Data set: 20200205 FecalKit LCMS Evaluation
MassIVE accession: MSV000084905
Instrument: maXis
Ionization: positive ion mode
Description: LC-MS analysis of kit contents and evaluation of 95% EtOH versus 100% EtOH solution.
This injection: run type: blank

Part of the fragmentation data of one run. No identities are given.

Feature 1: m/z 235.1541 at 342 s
112.9662 8
122.0815 7
124.0618 8
130.9082 7
138.9701 12
143.9215 6
154.9427 6
158.0238 8
176.8972 8
176.9973 9
179.0513 5
179.0857 18
180.8840 5
188.1852 11
190.9103 9
192.9166 11
203.1093 7
205.9192 6
207.0387 7
212.9648 6
233.1480 9
235.1540 100

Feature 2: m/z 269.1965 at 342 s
80.9156 11
113.9629 13
123.0159 5
129.0492 14
130.9727 14
135.0905 9
136.9702 11
137.9406 12
155.0801 10
157.8850 13
185.1048 14
186.8115 19
191.9151 16
199.9197 12
202.0907 15
225.1834 17
260.8437 9
260.9149 8
269.1991 100

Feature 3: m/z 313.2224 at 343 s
137.0740 11
140.8917 8
143.0072 8
154.9246 10
156.0513 7
181.0572 10
186.9011 7
221.1020 11
227.1780 8
231.0836 9
237.9368 10
244.1125 5
257.0866 9
267.8922 10
270.8868 6
273.0502 5
290.9108 8
292.8943 5
294.1135 8
311.1295 6
313.2233 100

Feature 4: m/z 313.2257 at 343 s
95.0549 9
117.9699 8
134.9187 8
139.0881 8
141.9375 8
142.9120 8
159.9836 12
162.8852 12
182.0704 10
184.8894 9
212.8533 9
219.9301 10
229.8760 8
239.9242 8
250.9459 8
253.1665 9
268.2427 7
290.9021 7
295.9599 10
298.8095 8
298.9591 8
313.2225 100

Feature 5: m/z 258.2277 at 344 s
81.9965 6
82.9126 4
95.0581 6
123.9974 5
132.8631 6
150.8692 5
183.9476 5
185.0322 7
189.0302 5
199.0056 5
199.9238 8
203.1689 5
204.8450 5
212.8918 7
217.0212 8
223.0317 6
230.2323 41
231.2362 8
235.9198 6
240.8505 6
242.8806 4
258.2281 100

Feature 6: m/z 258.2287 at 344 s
82.9483 4
85.0699 4
86.8931 4
97.0005 3
100.0825 3
115.0107 4
137.0720 4
139.0284 5
145.9450 4
153.0686 3
155.9510 5
197.0568 5
200.9216 3
212.2202 10
223.0452 4
230.2304 29
231.2461 7
232.0460 4
236.9612 4
240.2150 13
250.2801 4
258.2278 100

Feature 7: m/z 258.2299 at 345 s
90.0246 3
120.9991 2
137.0714 3
168.9643 3
175.1090 3
179.0814 3
195.9386 3
196.8418 3
198.9928 3
212.1893 4
216.1094 2
230.1958 3
230.2307 16
231.8992 3
235.9161 3
236.0457 2
239.1708 3
240.2143 7
241.2165 3
251.1557 2
253.9119 3
258.2287 100

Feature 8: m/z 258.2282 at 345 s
80.9171 4
85.0724 5
123.0501 4
124.9668 3
130.8634 3
137.0344 2
138.9096 3
174.9459 2
181.0596 3
197.0523 3
198.8344 3
200.0223 3
201.8748 2
201.9656 3
206.9552 3
230.1241 2
230.2291 29
231.2354 3
240.2177 13
241.2209 3
247.8087 2
258.2300 100

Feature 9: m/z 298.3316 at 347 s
81.0371 48
102.9403 71
154.9187 48
158.9070 45
158.9733 95
160.8990 45
186.2050 60
214.9002 51
215.8672 83
222.9192 62
232.0964 62
235.8515 28
235.9801 60
237.0899 48
253.1361 38
263.1880 62
268.8862 62
268.9268 63
276.9268 57
282.2679 100
285.0061 46
296.2155 62

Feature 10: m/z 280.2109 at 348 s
80.9147 8
84.9312 12
100.9456 9
111.0878 10
136.0507 11
137.0402 22
165.0675 10
173.0288 9
180.1140 10
193.0624 11
196.8349 9
215.0036 11
221.0680 10
223.1893 9
224.9183 9
232.8611 9
232.9187 12
243.2325 10
244.8771 9
245.1393 9
246.9416 12
280.2107 100

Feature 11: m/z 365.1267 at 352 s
90.9442 7
159.9609 14
177.1031 7
204.9537 7
218.9984 10
251.0777 9
258.9006 10
274.8967 8
283.9868 14
305.2270 10
307.1228 8
320.1210 8
321.8800 13
323.0157 9
330.8616 8
337.1958 8
341.2227 8
347.1372 9
349.2314 8
350.0485 7
363.2404 9
365.1297 100

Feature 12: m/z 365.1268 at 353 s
80.9156 9
99.0526 10
117.0410 9
137.0828 11
149.0350 7
158.9418 12
191.1622 8
194.8456 8
197.1010 11
215.0465 9
225.0537 9
227.0706 9
252.9322 11
260.9023 9
271.8905 8
290.9733 12
303.1571 8
320.0020 15
340.9528 8
341.2339 8
350.0552 8
365.1305 100

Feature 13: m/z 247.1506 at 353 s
84.9295 9
100.9600 6
106.9343 8
107.0314 6
124.0615 100
125.0680 6
134.8904 7
148.0632 4
159.0557 4
165.0923 14
186.1089 8
193.0708 7
198.0535 7
210.0357 6
212.1426 12
221.1337 7

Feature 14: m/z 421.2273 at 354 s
123.0511 14
132.9641 13
140.0448 12
145.0459 15
203.0635 12
213.9498 13
229.0599 13
246.8621 12
261.0399 13
270.9203 11
272.9816 13
289.3524 14
302.8345 13
321.1304 26
327.1517 12
338.0273 14
362.8636 17
364.0373 12
390.2457 12
400.1702 13
419.1917 20
421.2271 100

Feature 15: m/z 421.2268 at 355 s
80.9155 6
123.0156 4
143.0181 6
146.9585 5
185.9725 4
203.0273 6
204.9635 5
225.0593 5
231.1863 5
250.9191 5
257.2147 8
263.1761 6
308.8954 5
319.9264 6
326.0517 5
336.0708 5
338.8894 4
341.0728 6
360.8448 5
414.1361 5
419.1704 13
421.2258 100

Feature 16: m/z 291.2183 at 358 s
76.8942 13
82.9158 10
84.9329 15
105.0040 10
115.9322 10
123.0227 14
123.0562 11
125.0346 13
147.0978 18
156.9966 11
165.0441 11
167.0799 12
186.9001 9
193.0835 13
206.9737 9
223.1032 11
228.1613 9
257.0659 12
264.7721 12
266.9806 10
285.9320 10
291.2176 100

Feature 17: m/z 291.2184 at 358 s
96.0568 9
161.9862 12
170.9854 9
178.8707 11
182.9023 11
189.0143 13
189.0537 12
210.8172 9
217.8907 14
219.1575 8
224.1142 14
227.9393 12
241.0549 9
247.0090 11
247.1061 7
248.0437 10
250.7833 13
256.0517 9
259.9721 13
262.0653 14
270.1229 8
291.2162 100

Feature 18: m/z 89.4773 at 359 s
77.9665 70
82.9665 14
86.9251 5
86.9509 9
86.9735 100
87.0405 11
87.0634 6
87.9758 10

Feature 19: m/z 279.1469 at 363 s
83.9850 6
88.9483 6
109.0723 6
136.0611 8
138.9820 6
145.0647 5
146.0333 7
149.0007 100
150.0022 29
161.0346 7
196.8405 4
205.0690 9
208.9351 6
212.9757 6
214.8521 6
236.9189 7
240.8994 5
255.9583 4
257.8811 6
261.0983 7
262.8815 5
279.1460 12

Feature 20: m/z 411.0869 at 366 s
99.9570 2
120.9610 1
153.0357 1
161.9827 2
163.0545 2
201.8672 1
207.0519 2
218.9005 3
253.0582 1
266.0965 2
267.1779 2
278.8338 2
280.0105 2
285.3156 2
311.1393 2
325.1510 1
370.2425 1
375.2104 2
384.9123 2
391.2021 1
392.3489 2
411.0887 100

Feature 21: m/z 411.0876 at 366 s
84.9295 3
124.0220 3
124.9646 3
134.8761 4
162.9200 3
179.0424 4
183.0718 3
189.0392 3
218.8994 3
245.0179 3
279.0367 3
298.0676 3
332.8351 3
352.9253 3
353.1397 3
353.1873 3
360.7957 3
373.9911 3
379.0064 3
409.2203 4
409.2452 5
411.0881 100

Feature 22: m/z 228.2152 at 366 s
81.0379 5
123.0197 5
124.9971 3
144.9578 2
148.0688 7
151.0555 9
154.9104 4
165.0543 7
183.9355 5
185.1866 5
186.9420 6
186.9789 4
193.1060 4
212.9500 7
224.9200 3
228.2179 100

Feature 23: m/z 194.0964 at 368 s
80.9179 4
81.9914 4
84.9288 4
110.9474 5
114.9439 6
119.0613 6
133.9460 4
135.0181 40
136.0258 7
136.9420 6
149.0849 5
160.9971 9
164.8961 3
169.9145 5
178.8689 6
182.9601 8
194.0997 100

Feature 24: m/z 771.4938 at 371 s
126.9198 14
127.0149 12
214.9016 11
255.1012 11
271.1036 11
308.9823 12
350.7795 10
371.1113 11
436.8392 11
500.7182 11
552.7573 12
575.8166 10
602.5507 12
603.9172 12
616.6255 17
634.9487 13
644.9125 11
678.0366 11
741.0036 12
747.5286 12
754.0502 12
771.4927 100

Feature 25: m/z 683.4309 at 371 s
184.8656 12
241.1325 12
244.1137 13
294.9681 17
319.0735 11
331.1620 14
340.0226 14
352.9868 15
357.0004 13
382.8083 11
390.1291 11
391.0251 11
424.8067 13
500.8160 12
507.2430 11
556.7827 15
563.5786 15
626.3878 11
630.0861 12
647.1188 14
662.1237 13
683.4366 100

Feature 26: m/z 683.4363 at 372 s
95.9604 10
206.9832 10
227.1067 10
240.8899 10
245.9362 16
331.9377 9
375.0638 10
377.0560 8
388.9987 10
413.8063 10
424.9534 9
492.8353 12
501.1226 8
507.4030 12
535.8825 16
579.9280 13
607.0757 10
609.4708 10
623.6483 11
648.2192 9
658.0244 17
683.4333 100

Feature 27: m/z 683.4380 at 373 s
142.9165 7
176.8693 5
199.0751 6
200.9355 6
203.9040 6
220.9159 7
235.1176 6
240.9463 6
243.1036 10
285.9546 5
442.8457 6
466.9772 6
472.2499 6
499.7269 5
525.1177 7
526.6439 6
589.7858 6
639.4841 7
640.3658 6
650.0110 6
681.2750 7
683.4354 100

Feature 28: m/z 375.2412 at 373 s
109.0363 6
111.0132 6
130.9755 16
156.8858 7
191.0497 5
192.8321 6
204.9074 5
210.8852 6
224.8774 5
238.9548 5
240.1158 5
250.8124 7
258.8654 6
282.8948 5
283.2540 5
284.0464 5
284.9234 6
303.1170 7
309.9949 7
331.2060 7
373.1704 8
375.2410 100

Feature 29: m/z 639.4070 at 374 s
107.9381 3
133.0749 4
136.8994 4
151.0907 3
177.0417 3
245.0572 3
252.9077 3
263.0700 3
287.1353 5
314.8687 3
327.0073 3
391.0950 4
400.6992 5
413.9640 3
424.8745 4
458.1272 3
489.1331 4
536.6504 3
553.2974 4
561.3997 3
637.3403 3
639.4058 100

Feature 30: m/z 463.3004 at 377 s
114.9465 4
142.0350 4
144.0435 2
150.0152 2
186.9828 2
203.8100 3
225.9816 2
242.9221 3
282.9631 3
287.8946 4
315.1870 3
321.7259 3
344.3668 3
345.8672 2
354.7840 3
357.1788 3
392.9882 2
398.1382 2
398.8408 2
404.8649 3
444.2829 2
463.2989 100

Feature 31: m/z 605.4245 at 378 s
109.0369 9
115.9325 8
176.9341 9
183.0093 13
190.0657 10
227.0707 11
232.8416 13
271.1013 10
281.1355 13
309.1971 9
317.9935 11
318.8547 10
336.9367 11
442.7411 9
462.7000 10
523.1572 14
527.9933 11
557.5301 10
563.0093 10
563.4540 10
565.1255 11
605.4232 100

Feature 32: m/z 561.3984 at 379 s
168.8394 5
181.0571 7
192.8609 7
245.0473 5
279.1041 5
298.9725 5
358.1676 4
383.2511 5
387.0571 5
423.1822 5
431.7840 5
439.0449 6
458.7333 6
459.4044 5
462.9166 6
469.7836 5
471.7890 7
475.1411 5
478.3150 7
529.5331 6
533.3598 6
561.3984 100

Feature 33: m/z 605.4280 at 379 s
112.9762 7
137.0339 6
156.9244 7
174.0096 8
218.9737 6
219.0109 10
230.9714 6
238.9856 7
267.0860 6
304.8136 6
352.2157 8
366.8427 6
374.8086 8
385.2484 6
390.9488 6
405.2891 7
439.7262 8
457.3101 6
496.8354 6
514.5973 6
537.0485 8
605.4207 100

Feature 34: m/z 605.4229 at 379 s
80.9149 8
140.0410 8
148.0954 9
184.8639 7
201.9286 8
244.8953 7
262.9210 8
297.0666 9
379.1659 7
444.9262 8
500.8035 7
515.3885 9
517.4924 9
531.9960 8
558.0143 7
558.9797 8
564.3257 8
568.9544 9
580.2741 7
601.3298 8
602.4679 7
605.4198 100

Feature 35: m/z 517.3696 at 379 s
137.0045 4
168.9232 10
219.1167 4
246.0859 5
249.9783 5
256.9661 4
259.1117 4
267.9154 3
325.8212 5
373.2525 4
377.2860 4
378.1762 4
395.3141 4
413.1522 7
433.7117 4
446.8299 5
465.0007 4
469.3895 4
478.2991 5
496.9301 4
509.9265 4
517.3683 100

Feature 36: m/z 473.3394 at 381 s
90.9476 6
91.0219 5
99.9619 7
167.0186 6
168.0306 5
180.9945 5
214.8987 5
223.0839 6
264.9725 6
288.1048 5
294.9037 7
298.9014 5
341.9173 7
374.0114 5
374.7964 6
385.1740 7
410.9413 5
420.9542 5
422.9894 5
428.0638 5
431.3996 5
473.3417 100

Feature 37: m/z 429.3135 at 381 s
80.9156 7
97.0349 8
135.0592 7
163.0576 10
191.9135 8
193.1026 7
206.9467 7
209.0281 7
217.8485 7
226.9053 7
242.0923 9
248.8895 7
255.1202 8
257.0560 8
260.8748 8
270.9764 8
288.9289 6
315.0721 7
380.1109 10
395.1286 7
427.2190 13
429.3117 100

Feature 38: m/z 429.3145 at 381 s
79.0235 7
80.9177 8
97.0370 10
125.0106 6
125.1054 8
196.9328 7
199.1857 6
232.9945 8
279.0838 6
310.8894 10
331.8825 7
337.0770 7
337.1765 8
355.0272 6
363.0726 7
370.6992 6
383.2240 7
385.2204 9
385.3542 8
405.9385 8
424.9028 10
429.3104 100

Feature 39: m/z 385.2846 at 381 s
147.0882 8
172.9001 10
191.0213 8
197.0588 8
213.0072 10
221.1337 7
231.9726 8
237.0973 7
247.0071 8
255.1051 8
260.7468 9
273.0170 8
274.0565 11
290.8858 8
324.7547 11
338.3952 8
340.8742 8
342.9199 8
354.0325 10
383.1542 9
383.2558 8
385.2831 100

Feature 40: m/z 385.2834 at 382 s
80.9150 14
121.0030 9
137.0444 7
156.9997 9
157.0768 8
180.1925 9
181.0634 12
220.8971 9
265.9809 8
269.0270 7
286.0843 8
295.2641 8
298.8540 8
320.7925 8
341.0290 14
348.0021 9
350.9711 8
383.0680 8
383.1579 10
383.1898 7
383.3320 7
385.2832 100

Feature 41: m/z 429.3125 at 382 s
84.9290 12
97.0372 10
148.9674 13
174.1114 11
191.0098 10
191.0491 11
196.0548 10
203.1196 11
252.9286 12
264.9983 13
283.0637 10
295.0945 10
313.1948 10
313.8578 12
314.0411 10
334.0731 15
370.9122 14
397.2859 17
401.2278 22
405.1412 10
427.3882 10
429.3164 100

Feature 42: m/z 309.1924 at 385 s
83.0510 8
85.0340 7
97.9400 7
111.0531 7
113.0678 6
123.0074 8
136.8931 7
181.9331 8
182.8141 7
186.9673 9
186.9919 9
193.1031 9
195.0803 7
212.9396 8
221.0967 8
235.1273 8
260.1675 7
268.8002 6
287.0909 7
306.0186 7
307.1481 7
309.1920 100

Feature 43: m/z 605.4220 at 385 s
95.0541 8
123.0526 8
164.0672 15
246.0623 9
250.0117 11
262.8357 9
269.1305 10
287.0266 9
312.2424 10
327.9816 8
361.0359 10
372.4062 10
410.1086 13
449.2910 9
480.5848 9
484.9204 14
506.0031 10
533.0701 9
581.0871 9
582.0507 10
586.1229 10
605.4221 100

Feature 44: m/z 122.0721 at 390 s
81.9047 1
83.0273 1
88.9243 2
90.9209 4
95.9269 1
99.9202 1
107.0208 1
112.9393 1
113.9368 10
115.9163 1
122.0705 100

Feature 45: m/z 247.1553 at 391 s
88.0384 4
98.9475 4
116.9413 5
124.0612 100
125.0605 15
135.0615 4
148.0687 7
153.0192 5
165.0930 4
175.0870 7
187.0733 5
188.9039 5
189.0883 5
193.1047 5
194.1138 5
198.8821 4
203.1247 11
204.8622 4
206.0421 6
212.1259 7
226.9309 7
238.9510 6

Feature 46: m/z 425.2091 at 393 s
80.9132 7
90.0236 5
121.0387 9
151.0499 6
209.0684 6
221.0945 6
226.0263 8
288.9171 6
311.1392 7
323.0253 6
324.3288 9
327.0079 5
335.9260 8
350.2134 6
354.1010 7
365.1887 17
389.0416 7
391.7746 8
406.7961 8
423.1953 6
423.3053 6
425.2096 100

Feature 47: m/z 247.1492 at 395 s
83.0286 9
107.0309 5
124.0605 100
125.0637 15
148.0635 7
176.1054 14
177.0959 8
179.0696 7
188.9505 9
191.0129 12
195.0318 10
196.0599 6
203.1218 17
204.9424 7
205.8874 7
206.1325 17
212.1267 32
221.1297 12
222.9366 6
225.9606 7
230.1265 7
247.1484 21

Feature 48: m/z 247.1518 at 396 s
80.9152 6
96.9110 7
123.0907 4
124.0615 100
125.0664 17
133.9484 4
148.0653 9
155.9222 8
158.9363 3
185.1068 18
188.9024 5
194.1171 5
203.0905 4
206.1237 9
206.9107 4
211.0583 7
212.1279 24
221.1372 8
223.1301 9
247.1528 8

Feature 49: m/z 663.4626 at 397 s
137.0010 5
160.9986 5
181.0383 6
182.9836 5
261.1160 6
271.1027 6
307.0995 6
329.1540 5
365.1782 5
373.8718 6
379.2489 6
412.7914 7
440.6860 5
496.2981 6
505.9372 7
513.9606 9
519.2607 8
577.0924 5
578.9488 6
600.9976 7
620.0235 6
663.4698 100

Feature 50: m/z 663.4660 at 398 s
137.0426 8
181.0457 8
210.9532 10
282.8943 10
292.1552 9
295.2099 8
299.0684 10
322.9533 10
473.7731 9
496.3884 8
517.1135 9
578.0334 9
587.8826 10
590.5967 10
596.9155 11
605.4467 8
610.9575 10
614.8601 8
628.4945 9
629.9904 10
644.2370 8
663.4632 100

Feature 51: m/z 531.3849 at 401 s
86.0042 5
103.9542 4
125.9716 3
222.8629 3
243.1050 3
262.9119 4
272.8754 3
283.2597 3
302.0723 3
306.8097 3
308.7459 3
329.1424 4
357.1972 3
412.0860 3
412.8919 3
427.7804 3
454.8240 4
476.7081 3
490.9506 3
494.1519 3
510.4803 3
531.3845 100

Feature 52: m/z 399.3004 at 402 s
84.9984 6
109.0400 7
115.9325 5
123.0927 12
191.0233 6
193.0677 5
204.8332 5
211.0831 5
228.9543 5
241.0365 4
252.1125 5
291.9732 6
292.8860 4
300.2712 7
342.8409 5
344.9197 4
346.1115 6
366.1913 6
366.9803 4
375.9430 4
397.2192 6
399.3019 100

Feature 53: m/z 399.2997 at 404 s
96.8966 6
135.9704 8
142.9677 9
147.0640 9
198.8497 7
211.0391 6
227.9964 7
232.0710 7
241.0050 6
247.9184 7
255.8299 6
267.0744 6
287.1100 6
293.0732 6
323.2157 9
330.1043 6
335.8246 6
337.8148 6
338.2124 8
376.9930 15
397.1744 7
399.3009 100

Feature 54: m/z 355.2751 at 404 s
95.0160 41
99.0381 53
103.0287 37
107.0237 67
109.0723 35
111.0349 51
123.0096 45
135.0602 38
157.1566 38
221.1496 41
236.0589 61
297.1169 47
311.2697 37
313.2806 100
314.2826 81
326.0065 35
331.3026 62
334.9485 37
336.2838 45
350.7772 35
353.1612 52
353.2749 44

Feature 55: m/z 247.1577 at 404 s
107.0334 4
109.0769 5
124.0608 100
125.0599 4
143.9704 5
148.0721 4
149.0655 4
162.0791 4
166.0936 3
171.0914 3
178.0938 6
184.9656 4
185.1096 13
194.1109 10
203.0047 3
203.0878 5
206.1183 5
211.1258 6
212.1227 7
221.1309 12
233.1461 4

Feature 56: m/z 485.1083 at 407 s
80.9176 3
174.0432 3
175.0962 3
211.0345 3
223.0711 3
256.0115 3
267.1041 6
287.1956 3
291.2220 4
311.9630 3
352.0614 3
387.1172 3
408.0388 3
419.1898 4
425.8001 3
431.9659 3
438.1718 3
441.8857 3
448.6871 4
460.8575 3
483.1920 3
485.1106 100

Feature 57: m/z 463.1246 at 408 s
149.0225 31
151.0291 12
190.9804 16
207.0150 81
208.0172 17
223.0483 72
224.0459 22
225.0404 55
227.0213 18
265.0054 11
267.9872 14
281.0390 63
282.0360 31
283.0201 17
297.0678 74
298.0781 19
299.0514 100
300.0500 28
355.0608 54
356.0626 18
371.0941 15
429.0863 16

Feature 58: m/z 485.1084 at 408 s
82.9144 1
123.0947 1
131.0094 1
137.0322 1
138.9808 1
152.0270 1
189.1489 1
197.0648 2
201.0614 1
243.0281 2
257.0879 1
280.0201 1
321.1796 1
384.7226 1
397.0720 1
401.2292 1
429.1599 1
431.2287 1
442.1885 1
443.6852 1
483.2403 3
485.1100 100

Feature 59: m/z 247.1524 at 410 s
124.0609 100
125.0644 5
162.8748 4
164.0830 5
176.8998 5
184.8130 3
185.1115 10
187.1947 3
189.0261 5
202.1067 4
203.1220 17
207.1274 2
211.9631 3
212.1277 10
212.8714 4
213.8660 3
214.1281 8
227.0626 5
230.1201 5
247.1544 19

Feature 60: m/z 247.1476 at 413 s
109.0687 4
124.0613 100
125.0664 7
132.0614 3
148.0656 16
157.0833 4
165.0903 5
166.9570 4
174.0286 5
174.9083 4
190.9074 2
203.1206 5
204.8801 5
204.9760 3
205.0921 4
206.1091 4
207.1205 3
212.1295 20
221.1325 9
221.7612 4
237.1019 5
240.8900 4
